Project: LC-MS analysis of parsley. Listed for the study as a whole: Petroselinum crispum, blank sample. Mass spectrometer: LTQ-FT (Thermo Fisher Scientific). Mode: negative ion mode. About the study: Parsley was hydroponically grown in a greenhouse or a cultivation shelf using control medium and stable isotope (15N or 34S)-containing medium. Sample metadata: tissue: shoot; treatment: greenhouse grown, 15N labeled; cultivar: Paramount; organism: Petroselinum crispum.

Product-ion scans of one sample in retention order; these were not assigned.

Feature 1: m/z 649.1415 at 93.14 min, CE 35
m_z = [589.0369, 603.1982, 605.1996, 613.5406, 631.4470];
intensity = [5.44, 7.19, 100.00, 6.10, 28.54];

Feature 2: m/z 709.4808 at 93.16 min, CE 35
m_z = [279.1837, 280.2628, 415.3723, 432.8925, 447.4549, 448.4221, 607.6332, 651.0526, 665.1504, 667.5750, 676.6360, 691.0580, 692.7387, 693.5282];
intensity = [100.00, 81.93, 6.69, 5.04, 6.38, 5.50, 4.56, 4.61, 35.74, 4.21, 4.84, 9.65, 5.06, 4.60];

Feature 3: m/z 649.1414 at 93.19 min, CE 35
m_z = [605.1066, 630.2093, 631.4596];
intensity = [100.00, 6.95, 18.14];

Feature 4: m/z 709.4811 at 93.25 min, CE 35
m_z = [279.1726, 280.3058, 447.3056, 691.8454];
intensity = [100.00, 29.81, 7.29, 4.17];

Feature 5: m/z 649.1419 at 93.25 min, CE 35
m_z = [529.3924, 569.2917, 584.9240, 595.4850, 603.0860, 605.2292, 630.7106];
intensity = [5.43, 4.96, 7.45, 4.23, 6.93, 100.00, 6.54];

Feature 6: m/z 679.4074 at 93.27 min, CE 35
m_z = [211.2098, 235.2951, 249.2722, 253.1130, 336.4111, 343.0668, 355.3115, 381.2410, 429.2754, 447.2264, 485.1961, 565.2933, 576.6532, 590.7715, 595.4981, 597.3661, 605.1359, 615.2499, 619.7103, 621.4500, 623.3607, 633.3856, 635.2234, 639.7827, 643.6241, 651.9951, 661.2409, 661.9687];
intensity = [91.46, 7.82, 94.38, 12.66, 6.71, 9.31, 5.43, 6.00, 61.18, 42.58, 11.43, 6.54, 5.54, 5.74, 6.00, 9.52, 34.47, 10.61, 9.33, 6.70, 5.54, 10.82, 100.00, 7.43, 6.09, 7.94, 50.24, 5.42];

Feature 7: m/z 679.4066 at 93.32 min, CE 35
m_z = [211.1386, 253.2614, 393.1558, 403.4180, 415.3016, 429.2544, 447.1633, 547.0785, 550.4564, 555.5291, 586.7351, 593.0965, 605.3593, 617.8227, 619.3520, 621.7269, 633.2127, 635.1964, 638.3716, 651.3788, 661.5314, 663.2040];
intensity = [93.99, 7.39, 5.23, 11.85, 14.88, 49.00, 54.83, 4.50, 6.05, 9.45, 5.44, 7.29, 21.08, 4.21, 7.51, 13.26, 13.10, 100.00, 4.28, 5.25, 38.35, 4.28];

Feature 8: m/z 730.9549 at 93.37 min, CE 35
m_z = [269.2475, 279.3159, 280.9802, 319.0061, 325.3988, 330.9857, 380.9147, 430.9644, 448.9969, 481.1027, 531.0550, 563.0879, 577.8900, 581.8066, 586.6370, 633.5994, 644.2953, 657.8848, 663.5409, 667.5336, 669.4153, 684.4444, 686.1448, 687.2003, 694.5517, 695.2803, 712.3948, 713.6655];
intensity = [35.82, 55.22, 35.11, 23.85, 14.11, 43.63, 59.23, 100.00, 18.14, 45.73, 61.96, 52.59, 15.67, 34.62, 28.44, 28.17, 14.94, 20.56, 14.81, 26.03, 15.56, 36.84, 36.57, 47.61, 15.53, 23.05, 41.82, 30.66];

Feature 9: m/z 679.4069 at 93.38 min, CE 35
m_z = [211.1815, 249.2652, 252.9557, 337.3489, 429.2408, 447.1985, 524.1767, 588.4440, 605.2803, 616.7115, 632.8996, 635.2161, 642.4224, 660.4050, 661.1702];
intensity = [39.40, 39.06, 5.68, 5.77, 15.09, 15.61, 4.42, 4.05, 19.15, 5.48, 4.65, 100.00, 5.83, 6.77, 18.59];

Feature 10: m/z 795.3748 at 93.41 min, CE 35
m_z = [731.0102, 749.3397];
intensity = [100.00, 52.54];

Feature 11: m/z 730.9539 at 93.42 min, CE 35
m_z = [253.2228, 255.2227, 269.0748, 279.0690, 280.9409, 318.9637, 325.2759, 331.0487, 368.2059, 369.1830, 381.1586, 447.2314, 474.9584, 480.8813, 488.9872, 493.5474, 546.8684, 556.2440, 571.7705, 583.0688, 641.1820, 670.2689, 684.6372, 687.4543, 689.2065, 709.2216, 712.1574, 713.6320];
intensity = [43.87, 52.64, 30.00, 15.25, 100.00, 17.97, 19.96, 44.12, 25.71, 12.56, 72.07, 16.96, 16.56, 32.71, 16.37, 46.39, 19.29, 37.40, 31.88, 15.91, 15.65, 14.32, 49.85, 16.32, 18.01, 14.56, 25.12, 55.32];

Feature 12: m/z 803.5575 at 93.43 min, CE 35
m_z = [743.5246, 759.6010];
intensity = [100.00, 4.08];
